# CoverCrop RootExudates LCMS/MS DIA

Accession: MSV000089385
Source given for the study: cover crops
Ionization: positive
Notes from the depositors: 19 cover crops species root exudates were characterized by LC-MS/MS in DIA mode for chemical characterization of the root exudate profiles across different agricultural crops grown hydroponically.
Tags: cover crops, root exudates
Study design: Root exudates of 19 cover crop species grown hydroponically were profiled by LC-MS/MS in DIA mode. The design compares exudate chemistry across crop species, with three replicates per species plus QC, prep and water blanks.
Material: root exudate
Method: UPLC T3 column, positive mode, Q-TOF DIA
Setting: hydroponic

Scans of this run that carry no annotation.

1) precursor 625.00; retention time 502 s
m/e       rel_int
149.0236  0.189
201.0471  0.432
207.0658  0.341
215.0917  0.249
265.1076  0.651
279.0938  0.411
300.2884  0.189
305.1101  0.711
311.1273  1.000
413.1237  0.188
471.1651  0.310
497.2359  0.290
593.2470  0.316
599.2630  0.565

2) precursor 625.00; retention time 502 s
m/e       rel_int
149.0236  0.183
201.0466  0.339
207.0658  0.322
215.0917  0.197
223.1085  0.186
265.1077  0.618
279.0937  0.322
300.2884  0.223
305.1099  0.701
311.1269  1.000
471.1646  0.271
497.2357  0.232
593.2465  0.307
599.2632  0.606

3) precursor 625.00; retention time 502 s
m/e       rel_int
149.0236  0.176
201.0469  0.348
207.0654  0.329
215.0915  0.219
223.1088  0.203
265.1076  0.599
279.0939  0.337
300.2891  0.194
305.1099  0.685
311.1270  1.000
471.1657  0.253
497.2354  0.183
593.2465  0.306
599.2640  0.621

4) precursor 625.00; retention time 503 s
m/e       rel_int
149.0238  0.193
201.0468  0.359
207.0656  0.330
215.0923  0.230
223.1085  0.184
265.1078  0.593
279.0945  0.334
305.1100  0.705
311.1270  1.000
412.3210  0.671
413.3241  0.186
471.1652  0.268
593.2471  0.309
599.2634  0.594

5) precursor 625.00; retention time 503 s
m/e       rel_int
149.0238  0.115
201.0470  0.200
207.0656  0.199
215.0921  0.133
265.1077  0.348
279.0937  0.188
305.1097  0.395
311.1266  0.566
320.2583  0.148
412.3211  1.000
413.3243  0.285
471.1649  0.149
593.2473  0.183
599.2636  0.353

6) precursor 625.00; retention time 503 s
m/e       rel_int
91.0543   0.080
149.0233  0.078
201.0467  0.117
207.0658  0.139
265.1075  0.190
279.0939  0.116
305.1097  0.238
311.1266  0.348
320.2580  0.152
412.3209  1.000
413.3242  0.288
471.1642  0.076
593.2460  0.112
599.2633  0.209

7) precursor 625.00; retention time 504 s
m/e       rel_int
149.0236  0.087
201.0471  0.099
207.0656  0.137
265.1077  0.169
279.0939  0.105
305.1099  0.207
311.1267  0.299
320.2585  0.153
412.3212  1.000
413.3242  0.282
461.3082  0.069
471.1651  0.070
593.2461  0.091
599.2634  0.182

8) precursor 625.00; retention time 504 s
m/e       rel_int
149.0235  0.120
173.0594  0.108
201.0470  0.111
207.0657  0.194
265.1077  0.194
279.0938  0.119
305.1096  0.241
311.1269  0.355
320.2585  0.150
412.3212  1.000
413.3246  0.278
429.1890  0.120
593.2467  0.112
599.2635  0.211

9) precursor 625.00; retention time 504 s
m/e       rel_int
149.0239  0.214
173.0598  0.256
201.0470  0.210
207.0658  0.357
265.1081  0.306
279.0944  0.192
305.1099  0.379
311.1269  0.531
412.3213  1.000
413.3244  0.288
429.1888  0.323
593.2464  0.159
599.2635  0.324
619.1815  0.238

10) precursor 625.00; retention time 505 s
m/e       rel_int
149.0239  0.445
173.0599  0.526
201.0467  0.324
207.0655  0.744
265.1079  0.544
279.0940  0.337
305.1096  0.678
311.1274  0.933
412.3214  1.000
413.3246  0.302
429.1886  0.708
593.2468  0.301
599.2637  0.576
619.1816  0.532

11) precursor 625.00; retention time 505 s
m/e       rel_int
149.0237  0.498
173.0599  0.543
201.0471  0.352
207.0657  0.861
265.1082  0.584
279.0941  0.361
305.1097  0.705
311.1274  1.000
412.3212  0.503
413.1233  0.317
429.1886  0.761
593.2461  0.288
599.2635  0.591
619.1811  0.615

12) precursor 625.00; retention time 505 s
m/e       rel_int
149.0239  0.510
173.0599  0.445
201.0470  0.348
207.0657  0.776
265.1082  0.568
279.0945  0.358
305.1101  0.738
311.1275  1.000
413.1230  0.304
429.1888  0.612
437.2155  0.255
593.2466  0.305
599.2637  0.574
619.1817  0.586
